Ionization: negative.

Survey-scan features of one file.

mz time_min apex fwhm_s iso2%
259.084 2.22 1.6e1 3 -
698.129 2.22 4.2e0 5 -
116.928 2.24 1.9e1 6 -
720.055 2.26 3.6e1 4 -
786.043 2.26 3.4e1 3 -
145.051 2.27 4.1e1 5 -
373.663 2.27 3.3e1 5 -
101.024 2.27 3.2e1 5 -
179.881 2.27 2.7e1 4 -
1510.212 2.27 2.4e1 2 -
489.966 2.27 1.1e1 4 -
1571.141 2.28 4.4e1 3 -
163.064 2.28 3.1e1 4 -
128.933 2.28 3.0e1 4 -
849.004 2.28 2.9e1 3 -
418.050 2.28 2.8e1 3 -
191.994 2.28 2.6e1 4 -
406.056 2.28 2.4e1 5 -
101.020 2.28 1.6e1 4 -
843.026 2.28 1.1e1 4 -
794.010 2.29 4.6e1 5 -
1253.007 2.29 4.4e1 4 -
1158.111 2.29 3.9e1 3 -
566.054 2.29 3.9e1 4 -
1548.145 2.29 3.7e1 4 -
145.053 2.29 2.8e1 5 -
795.034 2.29 2.7e1 5 -
1216.124 2.29 2.4e1 2 -
1269.038 2.29 2.4e1 4 -
1585.056 2.29 1.2e1 4 -
720.041 2.31 4.5e1 6 -
898.979 2.31 4.3e1 2 -
635.946 2.31 4.0e1 6 -
555.989 2.31 3.9e1 3 -
620.890 2.31 2.6e1 7 -
900.989 2.31 1.8e1 4 -
374.760 2.31 1.2e1 4 -
345.913 2.32 4.1e1 3 -
471.981 2.33 2.7e1 7 -
358.028 2.33 1.5e1 4 -
442.965 2.33 4.6e1 6 -
424.954 2.33 4.2e1 2 -
152.897 2.33 3.8e1 4 -
388.039 2.33 3.4e1 10 -
414.013 2.33 2.9e1 4 -
147.067 2.33 2.7e1 4 -
592.029 2.33 6.1e0 3 -
466.966 2.35 2.0e1 5 -
183.016 2.35 1.5e1 10 -
306.080 2.35 1.3e1 4 -
116.929 2.38 1.7e1 9 -
161.041 2.38 1.3e1 5 -
162.892 2.39 1.2e1 4 -
611.138 2.42 2.5e1 4 -
525.047 2.42 1.4e1 4 -
234.970 2.42 1.3e1 5 -
102.944 2.42 4.7e0 6 -
320.977 2.43 4.6e1 3 -
414.005 2.43 2.8e1 4 -
181.037 2.43 2.0e1 3 -
248.998 2.43 1.7e1 5 -
186.927 2.43 1.6e1 4 -
725.952 2.43 4.1e0 4 -
142.943 2.44 3.2e1 4 -
408.003 2.44 1.1e1 3 -
101.023 2.47 2.4e1 3 -
442.976 2.47 1.2e1 5 -
117.926 2.47 5.1e0 3 -
573.122 2.48 8.1e0 3 -
138.014 2.48 4.1e0 3 -
146.942 2.49 1.0e1 3 -
134.872 2.49 3.0e0 4 -
470.967 2.49 1.4e1 6 -
114.051 2.50 4.1e0 4 -
565.056 2.51 1.7e1 4 -
101.028 2.51 7.1e0 4 -
146.937 2.53 8.9e0 3 -
118.989 2.54 6.0e0 4 -
134.988 2.55 1.0e1 7 -
206.967 2.58 8.1e0 4 -
493.019 2.59 3.0e1 4 -
217.859 2.59 5.1e0 4 -
111.007 2.60 4.1e0 4 -
112.983 2.60 5.1e0 5 -
431.112 2.61 9.3e0 4 -
183.018 2.64 1.6e1 6 -
100.930 2.64 4.1e0 6 -
114.058 2.65 1.8e1 4 -
109.029 2.66 2.2e1 2 -
656.097 2.66 2.1e1 3 -
116.927 2.66 1.9e1 9 -
466.957 2.66 1.8e1 4 -
108.023 2.66 1.2e1 4 -
502.034 2.66 6.1e0 3 -
161.046 2.67 8.6e0 11 -
405.043 2.67 6.1e0 4 -
103.920 2.68 9.1e0 5 -
183.015 2.69 2.0e1 2 -
468.049 2.70 3.7e1 3 -
513.915 2.70 5.1e0 3 -
306.073 2.71 1.0e1 4 -
374.048 2.72 3.9e1 5 -
102.948 2.72 1.7e1 9 -
134.989 2.72 7.1e0 4 -
430.050 2.74 3.3e1 4 -
380.158 2.74 3.1e1 3 -
388.036 2.75 2.0e1 9 -
1049.289 2.76 2.6e1 3 -
100.933 2.76 5.6e0 4 -
112.983 2.76 4.1e0 5 -
296.003 2.77 1.4e1 3 -
514.219 2.77 7.7e0 5 -
514.204 2.78 1.2e1 5 -
505.092 2.79 1.6e1 3 -
183.019 2.79 1.3e1 6 -
162.985 2.81 9.1e0 8 -
495.071 2.82 3.4e1 3 -
611.150 2.82 1.2e1 4 -
134.988 2.83 7.9e0 3 -
158.896 2.83 5.1e0 5 -
278.989 2.84 6.3e0 2 -
160.897 2.84 5.1e0 4 -
206.979 2.85 9.0e0 5 -
520.059 2.86 2.0e1 3 -
152.899 2.88 1.7e1 3 -
565.042 2.88 1.2e1 4 -
123.042 2.88 4.1e0 3 -
116.929 2.89 2.3e1 16 -
374.045 2.89 1.5e1 5 -
102.953 2.89 1.4e1 5 -
388.041 2.89 1.2e1 3 -
178.980 2.89 9.8e0 3 -
145.939 2.89 6.1e0 4 -
159.888 2.89 6.1e0 6 -
118.993 2.89 6.1e0 7 -
103.920 2.92 1.2e1 4 -
315.070 2.93 2.0e1 2 -
556.078 2.93 1.0e1 3 -
102.949 2.95 2.2e1 7 -
485.969 2.96 3.4e1 4 -
226.874 2.96 1.2e1 4 -
480.974 2.97 2.0e1 3 -
729.192 2.98 2.8e1 4 -
693.158 2.98 2.8e1 2 -
186.861 2.98 9.7e0 2 -
115.922 2.98 6.1e0 8 -
178.858 2.98 5.1e0 4 -
635.000 2.98 4.7e0 3 -
152.896 2.99 2.4e1 4 -
418.030 3.00 2.2e1 4 -
611.146 3.00 1.6e1 6 -
322.089 3.01 2.6e1 3 -
206.972 3.03 8.1e0 6 -
103.920 3.05 1.4e1 5 -
134.989 3.05 1.1e1 4 -
137.009 3.06 4.2e1 17 -
385.107 3.06 1.4e1 4 -
102.952 3.08 2.1e1 3 -
145.934 3.10 5.4e0 4 -
183.016 3.11 1.5e1 5 -
530.139 3.11 1.2e1 2 -
137.011 3.12 4.3e1 3 -
390.134 3.12 3.0e1 4 -
344.890 3.12 8.1e0 3 -
520.956 3.13 4.5e1 2 -
534.966 3.13 2.2e1 4 -
388.040 3.13 2.0e1 4 -
490.970 3.14 4.3e1 3 -
186.863 3.14 1.1e1 4 -
432.106 3.16 9.1e0 5 -
115.918 3.16 7.1e0 6 -
146.930 3.19 6.3e0 3 -
145.925 3.20 8.1e0 5 -
1473.523 3.21 1.2e1 3 -
101.940 3.21 1.1e1 3 -
145.925 3.21 8.1e0 5 -
104.926 3.21 4.1e0 5 -
117.057 3.22 2.7e1 3 -
386.052 3.23 2.2e1 3 -
337.107 3.23 1.9e1 3 -
116.052 3.23 1.7e1 2 -
116.927 3.24 2.5e1 17 -
161.034 3.25 1.2e1 3 -
152.892 3.25 7.1e0 4 -
173.870 3.26 6.1e0 4 -
514.155 3.27 3.2e1 3 -
424.001 3.27 1.3e1 3 -
103.925 3.27 9.0e0 2 -
486.046 3.28 4.1e1 2 -
482.049 3.28 1.6e1 4 -
318.945 3.28 4.1e0 4 -
102.948 3.30 2.0e1 13 -
767.155 3.30 1.4e1 4 -
206.972 3.30 1.3e1 4 -
422.015 3.30 5.1e0 2 -
768.126 3.30 5.1e0 6 -
118.939 3.30 3.0e0 6 -
134.983 3.32 7.1e0 6 -
162.980 3.33 1.0e1 6 -
784.145 3.34 3.5e1 11 -
